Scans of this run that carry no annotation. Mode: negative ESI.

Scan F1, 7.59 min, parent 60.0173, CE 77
60.0173 <999>

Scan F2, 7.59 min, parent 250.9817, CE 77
71.4600 <853> 98.6373 <839> 107.9864 <999> 178.9819 <969>

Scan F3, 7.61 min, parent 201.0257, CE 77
59.0139 <999> 59.2317 <34> 85.2198 <32> 88.2133 <43> 157.0361 <91> 174.3351 <41>

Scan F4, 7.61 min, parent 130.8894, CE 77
87.0451 <19> 130.8895 <999>

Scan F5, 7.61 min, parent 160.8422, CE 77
42.9448 <18> 84.1067 <21> 124.0517 <19> 160.8425 <999>

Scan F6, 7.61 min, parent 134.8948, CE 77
48.0087 <12> 50.9821 <11> 67.0974 <12> 92.0253 <24> 94.0672 <12> 99.9259 <152> 134.8949 <999>

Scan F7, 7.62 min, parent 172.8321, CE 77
76.9703 <140> 111.0820 <32> 136.9362 <19> 154.9476 <596> 172.8308 <999>

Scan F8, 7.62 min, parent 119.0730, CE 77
79.8983 <26> 89.7112 <28> 119.0730 <999>

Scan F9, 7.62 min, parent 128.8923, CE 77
128.8597 <5> 128.8924 <999> 129.0397 <8>

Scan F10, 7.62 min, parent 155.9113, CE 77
45.9934 <34> 61.9885 <999> 155.9114 <352>

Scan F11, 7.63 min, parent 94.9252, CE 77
42.6222 <55> 51.1680 <50> 63.6002 <43> 64.8125 <53> 65.6664 <52> 76.9701 <114> 84.7858 <49> 86.7640 <54> 91.7087 <47> 94.9253 <999>

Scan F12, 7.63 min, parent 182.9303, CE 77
45.9936 <29> 61.9885 <999> 182.9301 <198>

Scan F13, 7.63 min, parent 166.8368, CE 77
76.9704 <96> 148.9733 <165> 166.8359 <999>

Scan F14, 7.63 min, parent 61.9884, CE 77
45.9935 <72> 61.9885 <999>

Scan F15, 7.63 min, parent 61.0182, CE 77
40.9383 <5> 61.0182 <999>

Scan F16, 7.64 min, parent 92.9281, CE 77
46.2887 <46> 56.7992 <43> 60.9288 <43> 92.9282 <999>

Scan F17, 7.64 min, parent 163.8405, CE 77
44.9524 <8> 50.9988 <9> 63.8961 <8> 65.8818 <8> 88.1084 <9> 107.0914 <8> 116.8891 <9> 125.0696 <8> 134.1330 <10> 163.8406 <999>

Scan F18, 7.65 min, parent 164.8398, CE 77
49.6331 <10> 51.6510 <10> 58.6153 <11> 70.2411 <11> 104.2359 <10> 157.7668 <11> 164.8386 <999>

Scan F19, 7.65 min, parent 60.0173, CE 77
60.0173 <999>

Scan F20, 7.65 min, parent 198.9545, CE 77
45.1144 <103> 55.6522 <107> 92.3426 <114> 180.9437 <189> 182.0432 <181> 198.9543 <999>

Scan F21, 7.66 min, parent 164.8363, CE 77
41.4716 <16> 79.2780 <19> 97.2870 <15> 164.8385 <999>

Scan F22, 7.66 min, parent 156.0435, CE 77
45.9935 <35> 61.9885 <999>

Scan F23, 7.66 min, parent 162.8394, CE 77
43.0504 <8> 103.0717 <7> 162.8404 <999>

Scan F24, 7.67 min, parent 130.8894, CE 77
71.9523 <5> 87.0451 <12> 130.8895 <999>

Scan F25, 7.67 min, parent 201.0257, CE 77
59.0139 <999> 157.0362 <47> 201.0261 <66>

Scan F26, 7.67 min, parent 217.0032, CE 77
59.0139 <999> 110.8753 <34> 174.9928 <283>

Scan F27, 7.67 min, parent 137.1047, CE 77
93.0348 <81> 99.9261 <204> 137.1047 <999>

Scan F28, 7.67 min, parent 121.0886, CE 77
51.5628 <36> 59.6922 <40> 105.7558 <35> 107.1014 <47> 121.0887 <999>

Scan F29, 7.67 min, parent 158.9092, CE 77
45.9934 <49> 48.0734 <40> 59.0142 <45> 61.9885 <999> 62.9855 <53> 99.9258 <72> 116.9288 <100> 158.9096 <356>

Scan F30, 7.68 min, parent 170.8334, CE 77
57.0860 <7> 155.0134 <7> 170.8335 <999>

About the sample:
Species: Escherichia coli
Mass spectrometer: Thermo Orbitrap Exploris 240
Preparation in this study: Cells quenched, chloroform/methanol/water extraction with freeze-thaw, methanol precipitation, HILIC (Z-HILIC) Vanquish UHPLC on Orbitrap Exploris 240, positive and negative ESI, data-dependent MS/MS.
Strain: clinical isolate
Time: 0 h
Dose: 4x MIC
Material: bacterial cell pellet
Title: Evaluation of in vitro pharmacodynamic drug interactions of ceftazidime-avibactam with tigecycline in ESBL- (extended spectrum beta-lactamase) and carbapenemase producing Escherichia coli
